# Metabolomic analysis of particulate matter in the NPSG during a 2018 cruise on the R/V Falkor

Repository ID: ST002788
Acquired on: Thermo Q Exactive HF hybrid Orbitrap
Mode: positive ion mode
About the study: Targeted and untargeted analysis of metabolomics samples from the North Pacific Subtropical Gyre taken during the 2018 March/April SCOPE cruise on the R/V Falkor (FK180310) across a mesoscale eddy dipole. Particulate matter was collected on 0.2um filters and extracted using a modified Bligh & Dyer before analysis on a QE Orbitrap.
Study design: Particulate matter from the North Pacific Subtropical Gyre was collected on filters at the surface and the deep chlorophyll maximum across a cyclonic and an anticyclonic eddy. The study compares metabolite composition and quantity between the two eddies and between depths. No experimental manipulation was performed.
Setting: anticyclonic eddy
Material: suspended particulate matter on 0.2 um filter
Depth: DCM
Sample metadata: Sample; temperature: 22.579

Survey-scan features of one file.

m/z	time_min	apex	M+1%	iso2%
448.254	7.67	4.5e4	-	-
406.207	7.67	4.5e4	-	-
315.144	7.67	4.1e4	-	-
116.118	7.67	4.0e4	-	-
220.118	7.69	1.1e5	-	-
220.154	7.69	6.2e4	-	-
147.081	7.69	5.8e4	-	-
139.123	7.69	5.4e4	-	-
154.050	7.69	4.6e4	-	-
102.022	7.69	4.5e4	-	-
111.067	7.69	4.4e4	-	-
319.195	7.69	4.2e4	-	-
84.056	7.69	4.1e4	-	-
205.122	7.69	4.1e4	-	-
137.107	7.69	3.9e4	-	-
84.012	7.70	7.9e4	-	-
183.029	7.70	4.4e4	-	-
157.097	7.72	3.5e4	-	-
182.094	7.77	9.0e4	-	-
64.017	7.77	5.5e4	-	-
110.105	7.77	5.4e4	-	-
141.054	7.80	8.2e4	-	-
161.063	7.80	7.6e4	-	-
136.076	7.80	6.9e4	-	-
284.295	7.80	5.5e4	-	-
152.082	7.80	4.2e4	-	-
140.071	7.80	4.2e4	-	-
169.069	7.80	3.8e4	-	-
144.085	7.81	1.2e5	-	-
112.040	7.81	6.0e4	-	-
142.086	7.81	6.0e4	-	-
284.150	7.83	4.5e4	-	-
198.040	7.84	1.0e5	-	-
182.045	7.84	7.0e4	-	-
193.086	7.84	5.2e4	-	-
240.142	7.84	4.4e4	-	-
292.014	7.86	2.1e5	-	-
172.133	7.86	8.0e4	-	-
241.003	7.86	7.0e4	-	-
251.985	7.86	6.9e4	-	-
172.181	7.86	6.3e4	-	-
247.166	7.86	5.5e4	-	-
165.051	7.86	5.0e4	-	-
132.066	7.86	4.8e4	-	-
110.069	7.86	4.7e4	-	-
274.129	7.86	4.6e4	-	-
432.259	7.86	4.3e4	-	-
279.159	7.86	4.2e4	-	-
126.041	7.86	4.1e4	-	-
101.071	7.86	4.0e4	-	-
283.283	7.87	9.5e4	-	-
257.102	7.87	6.3e4	-	-
295.190	7.87	5.6e4	-	-
140.079	7.87	4.7e4	-	-
232.191	7.89	5.6e4	-	-
84.045	7.89	4.3e4	-	-
358.222	7.89	3.7e4	-	-
229.155	7.90	4.3e4	-	-
139.087	7.92	4.2e4	-	-
178.123	7.93	1.0e5	-	-
158.081	7.93	4.5e4	-	-
200.128	7.93	4.4e4	-	-
221.154	7.93	4.2e4	-	-
154.050	7.93	3.7e4	-	-
272.186	7.95	5.2e4	-	-
434.239	7.95	4.9e4	-	-
325.165	7.95	4.6e4	-	-
208.118	7.95	4.4e4	-	-
105.074	7.95	3.7e4	-	-
216.086	7.96	5.2e4	-	-
110.105	7.96	3.6e4	-	-
197.081	7.98	4.4e4	-	-
237.959	7.99	8.4e4	-	-
102.128	7.99	5.4e4	-	-
281.138	7.99	4.2e4	-	-
284.295	8.03	3.9e4	-	-
134.081	8.04	1.0e5	-	-
281.175	8.04	4.3e4	-	-
176.128	8.07	4.8e4	-	-
142.123	8.07	4.6e4	-	-
214.108	8.07	4.5e4	-	-
148.097	8.07	3.9e4	-	-
198.931	8.09	7.1e4	-	-
196.933	8.09	4.8e4	-	-
127.050	8.10	6.2e4	-	-
265.144	8.10	4.3e4	-	-
249.185	8.10	3.5e4	-	-
289.165	8.12	5.1e4	-	-
239.957	8.13	1.1e5	-	-
133.101	8.13	5.4e4	-	-
410.239	8.13	5.0e4	-	-
138.099	8.13	4.3e4	-	-
223.169	8.13	4.1e4	-	-
304.212	8.13	4.1e4	-	-
448.254	8.13	3.8e4	-	-
174.113	8.15	1.9e5	-	-
157.170	8.15	1.3e5	-	-
114.055	8.15	8.4e4	-	-
140.107	8.15	6.1e4	-	-
268.155	8.15	4.1e4	-	-
182.081	8.16	1.6e5	-	-
313.983	8.16	7.7e4	-	-
61.011	8.16	6.7e4	-	-
101.108	8.16	6.2e4	-	-
172.181	8.16	5.2e4	-	-
159.117	8.16	3.9e4	-	-
243.159	8.16	3.9e4	-	-
83.015	8.18	4.8e4	-	-
84.056	8.18	4.7e4	-	-
94.547	8.19	1.1e5	-	-
73.029	8.19	9.0e4	-	-
120.024	8.19	6.6e4	-	-
227.300	8.19	5.1e4	-	-
300.181	8.19	3.7e4	-	-
163.116	8.21	1.9e5	-	-
160.133	8.21	1.5e5	-	-
147.047	8.21	1.2e5	-	-
62.019	8.21	7.8e4	-	-
158.118	8.21	5.9e4	-	-
152.047	8.21	4.7e4	-	-
142.123	8.21	4.4e4	-	-
194.085	8.22	1.6e5	-	-
271.118	8.22	4.0e4	-	-
240.123	8.22	3.9e4	-	-
761.011	8.24	1.7e5	-	-
753.023	8.24	1.0e5	-	-
763.008	8.24	7.6e4	-	-
360.202	8.24	4.2e4	-	-
193.090	8.25	1.6e5	-	-
182.060	8.25	1.2e5	-	-
100.040	8.25	1.0e5	-	-
134.643	8.25	8.8e4	-	-
135.454	8.25	7.7e4	-	-
436.254	8.25	4.6e4	-	-
325.202	8.25	4.6e4	-	-
152.082	8.25	4.3e4	-	-
218.103	8.25	3.7e4	-	-
205.122	8.25	3.4e4	-	-
755.020	8.27	2.1e5	-	-
191.074	8.27	6.0e4	-	-
101.071	8.30	4.4e4	-	-
182.045	8.31	3.7e4	-	-
184.097	8.36	4.2e4	-	-
259.118	8.36	4.0e4	-	-
214.108	8.36	3.5e4	-	-
242.223	8.37	1.0e5	-	-
603.066	8.37	4.9e4	-	-
251.164	8.37	3.5e4	-	-
221.117	8.37	3.5e4	-	-
490.004	8.37	3.2e4	-	-
172.181	8.39	3.3e4	-	-
382.000	8.40	6.5e4	-	-
202.108	8.40	4.7e4	-	-
119.069	8.40	4.0e4	-	-
117.103	8.40	3.8e4	-	-
207.138	8.40	3.8e4	-	-
244.118	8.40	3.5e4	-	-
383.997	8.42	7.0e4	-	-
85.077	8.42	4.4e4	-	-
394.244	8.42	4.2e4	-	-
101.079	8.42	3.8e4	-	-
406.244	8.42	3.5e4	-	-
226.180	8.43	4.7e4	-	-
161.092	8.43	4.0e4	-	-
720.019	8.45	8.3e4	-	-
95.050	8.45	7.9e4	-	-
118.123	8.45	4.9e4	-	-
247.166	8.48	4.4e4	-	-
126.092	8.50	3.1e4	-	-
88.113	8.51	2.1e5	-	-
143.154	8.51	5.5e4	-	-
345.003	8.51	5.1e4	-	-
222.149	8.51	3.7e4	-	-
227.091	8.53	4.6e4	-	-
225.149	8.53	4.5e4	-	-
191.107	8.53	3.6e4	-	-
226.144	8.54	3.8e4	-	-
187.108	8.57	5.9e4	-	-
295.190	8.57	4.0e4	-	-
735.042	8.57	3.8e4	-	-
268.154	8.59	3.4e4	-	-
151.042	8.60	4.3e4	-	-
152.082	8.60	3.8e4	-	-
290.269	8.62	3.5e4	-	-
287.149	8.65	3.9e4	-	-
106.066	8.65	3.7e4	-	-
145.061	8.67	5.7e4	-	-
343.006	8.68	6.6e4	-	-
722.016	8.68	5.6e4	-	-
149.060	8.68	3.8e4	-	-
101.079	8.68	3.6e4	-	-
352.196	8.68	3.5e4	-	-
95.050	8.71	6.3e4	-	-
113.071	8.71	4.7e4	-	-
714.030	8.71	4.2e4	-	-
232.118	8.71	3.6e4	-	-
272.149	8.71	3.5e4	-	-
341.008	8.71	3.4e4	-	-
199.181	8.71	3.2e4	-	-
64.017	8.74	4.9e4	-	-
126.103	8.76	6.4e4	-	-
117.991	8.76	5.8e4	-	-
297.170	8.76	4.0e4	-	-
194.070	8.76	3.7e4	-	-
119.069	8.76	3.6e4	-	-
122.072	8.76	3.6e4	-	-
227.300	8.76	3.4e4	-	-
97.040	8.76	3.3e4	-	-
94.546	8.77	1.4e5	-	-
229.107	8.77	4.8e4	-	-
108.081	8.77	4.4e4	-	-
555.555	8.77	4.2e4	-	-
149.063	8.77	4.1e4	-	-
336.165	8.77	3.4e4	-	-
148.097	8.79	4.3e4	-	-
266.160	8.79	3.7e4	-	-
96.081	8.83	3.4e4	-	-
223.064	8.85	3.8e4	-	-
169.072	8.87	1.3e5	-	-
272.149	8.87	3.8e4	-	-
222.149	8.87	3.6e4	-	-
226.144	8.87	3.5e4	-	-
141.001	8.87	3.4e4	-	-
290.269	8.87	3.0e4	-	-
84.056	8.87	3.0e4	-	-
197.122	8.88	5.1e4	-	-
98.069	8.88	3.0e4	-	-
286.044	8.88	2.7e4	-	-
94.546	8.90	1.5e5	-	-
202.108	8.90	3.3e4	-	-
144.113	8.91	4.8e4	-	-
101.080	8.91	3.8e4	-	-
165.071	8.91	3.5e4	-	-
217.963	8.91	3.1e4	-	-
147.100	8.93	1.7e5	-	-
166.136	8.93	4.2e4	-	-
332.207	8.93	4.1e4	-	-
225.207	8.93	3.6e4	-	-
163.075	8.93	3.4e4	-	-
149.109	8.94	2.1e5	-	-
498.057	8.94	8.9e4	-	-
105.045	8.94	3.2e4	-	-
226.107	8.94	3.1e4	-	-
189.123	8.97	8.0e4	-	-
140.082	8.97	2.9e4	-	-
718.021	8.99	9.8e4	-	-
141.067	8.99	4.3e4	-	-
717.560	8.99	4.2e4	-	-
96.081	8.99	3.5e4	-	-
94.546	9.00	1.5e5	-	-
666.055	9.00	5.7e4	-	-
286.044	9.00	4.1e4	-	-
128.983	9.00	3.7e4	-	-
725.049	9.02	3.9e4	-	-
149.112	9.02	2.5e4	-	-
656.070	9.03	2.0e5	-	-
552.560	9.03	1.4e5	-	-
870.080	9.03	1.1e5	-	-
75.094	9.03	9.7e4	-	-
722.052	9.03	5.4e4	-	-
156.033	9.03	4.7e4	-	-
524.561	9.03	4.5e4	-	-
199.181	9.03	3.4e4	-	-
341.008	9.03	2.6e4	-	-
723.052	9.05	1.7e5	-	-
664.058	9.05	1.4e5	-	-
716.025	9.05	8.3e4	-	-
654.073	9.05	7.3e4	-	-
314.544	9.05	6.6e4	-	-
160.108	9.05	6.1e4	-	-
191.074	9.05	3.9e4	-	-
290.931	9.05	3.2e4	-	-
324.202	9.05	3.1e4	-	-
192.123	9.07	2.1e5	-	-
365.550	9.07	2.1e5	-	-
603.066	9.07	2.0e5	-	-
364.552	9.07	1.8e5	-	-
557.053	9.07	1.7e5	-	-
715.565	9.07	1.5e5	-	-
472.555	9.07	1.2e5	-	-
874.572	9.07	6.4e4	-	-
548.066	9.07	5.4e4	-	-
343.042	9.07	5.1e4	-	-
225.123	9.07	4.7e4	-	-
762.025	9.07	4.0e4	-	-
337.051	9.08	1.9e5	-	-
115.123	9.08	1.3e5	-	-
555.555	9.08	8.8e4	-	-
195.069	9.08	6.8e4	-	-
879.065	9.08	5.2e4	-	-
309.552	9.10	4.3e4	-	-
108.058	9.10	4.1e4	-	-
239.164	9.10	3.1e4	-	-
165.961	9.10	2.7e4	-	-
416.557	9.13	1.1e5	-	-
367.547	9.13	1.0e5	-	-
611.054	9.13	9.4e4	-	-
470.558	9.13	6.8e4	-	-
873.573	9.13	5.4e4	-	-
247.058	9.13	3.9e4	-	-
227.298	9.13	3.8e4	-	-
549.065	9.14	1.9e5	-	-
505.048	9.14	1.6e5	-	-
877.069	9.14	1.2e5	88	-
443.058	9.14	1.1e5	-	-
449.049	9.14	1.1e5	-	-
760.028	9.14	4.8e4	-	-
105.091	9.14	4.8e4	-	-
580.559	9.14	4.8e4	-	-
173.092	9.14	4.6e4	-	-
346.038	9.14	4.2e4	-	-
249.185	9.14	3.7e4	-	-
165.071	9.14	3.0e4	-	-
311.549	9.16	1.9e5	-	-
94.546	9.16	1.7e5	-	-
341.045	9.16	1.7e5	-	-
713.567	9.16	1.5e5	-	-
71.038	9.16	1.3e5	-	-
232.044	9.16	1.3e5	-	-
392.051	9.16	1.2e5	-	-
554.557	9.16	1.2e5	-	-
473.554	9.16	1.1e5	-	-
500.054	9.16	9.9e4	-	-
103.051	9.16	9.2e4	-	-
394.048	9.16	8.0e4	-	-
716.562	9.16	7.2e4	-	-
819.072	9.16	6.9e4	-	-
710.571	9.16	6.2e4	-	-
422.548	9.16	6.0e4	-	-
122.547	9.16	5.7e4	-	-
823.066	9.16	5.0e4	-	-
659.064	9.16	3.4e4	-	-
144.004	9.16	3.0e4	-	-
163.075	9.16	2.8e4	-	-
122.071	9.17	1.9e5	-	-
192.113	9.17	1.5e5	-	-
94.066	9.17	1.4e5	-	-
390.054	9.17	6.2e4	-	-
194.070	9.17	5.7e4	-	-
291.038	9.17	4.3e4	-	-
139.098	9.17	3.7e4	-	-
194.104	9.19	7.0e4	-	-
140.082	9.19	5.0e4	-	-
60.082	9.19	5.0e4	-	-
90.061	9.19	4.4e4	-	-
88.064	9.20	1.1e5	-	-
558.051	9.20	9.2e4	-	-
234.041	9.20	7.5e4	-	-
148.061	9.20	7.5e4	-	-
525.558	9.20	5.8e4	-	-
875.570	9.20	5.6e4	-	-
368.546	9.20	4.5e4	-	-
224.128	9.20	4.5e4	-	-
601.018	9.20	4.3e4	-	-
254.198	9.20	3.4e4	-	-
124.112	9.20	3.1e4	-	-
871.078	9.22	1.8e5	-	-
366.549	9.22	1.7e5	-	-
553.558	9.22	1.4e5	-	-
452.045	9.22	1.3e5	-	-
313.545	9.22	1.3e5	-	-
421.549	9.22	1.2e5	-	-
711.570	9.22	1.0e5	-	-
100.113	9.22	1.0e5	-	-
610.055	9.22	8.1e4	-	-
183.161	9.22	6.9e4	-	-
73.035	9.22	5.7e4	-	-
606.561	9.22	5.4e4	-	-
219.960	9.22	4.9e4	-	-
196.067	9.22	4.4e4	-	-
526.556	9.22	4.2e4	-	-
507.046	9.22	3.9e4	-	-
143.118	9.22	3.9e4	-	-
451.045	9.22	3.5e4	-	-
605.563	9.22	3.3e4	-	-
137.107	9.22	3.1e4	-	-
131.070	9.22	3.1e4	-	-
94.546	9.24	2.0e5	-	-
90.092	9.24	1.6e5	-	-
397.045	9.24	1.5e5	-	-
471.557	9.24	1.2e5	-	-
310.550	9.24	1.2e5	-	-
289.041	9.25	2.0e5	-	-
712.568	9.25	1.7e5	-	-
184.145	9.25	1.6e5	-	-
551.561	9.25	9.9e4	-	-
601.070	9.25	5.4e4	-	-
579.560	9.25	5.2e4	-	-
738.569	9.25	4.6e4	-	-
524.560	9.25	4.3e4	-	-
141.001	9.25	3.9e4	-	-
399.041	9.25	3.4e4	-	-
308.170	9.25	3.1e4	-	-
604.065	9.27	1.8e5	-	-
172.144	9.27	1.0e5	-	-
121.068	9.27	9.5e4	-	-
140.107	9.27	8.7e4	-	-
363.553	9.27	8.7e4	-	-
111.040	9.27	8.4e4	-	-
474.552	9.27	7.0e4	-	-
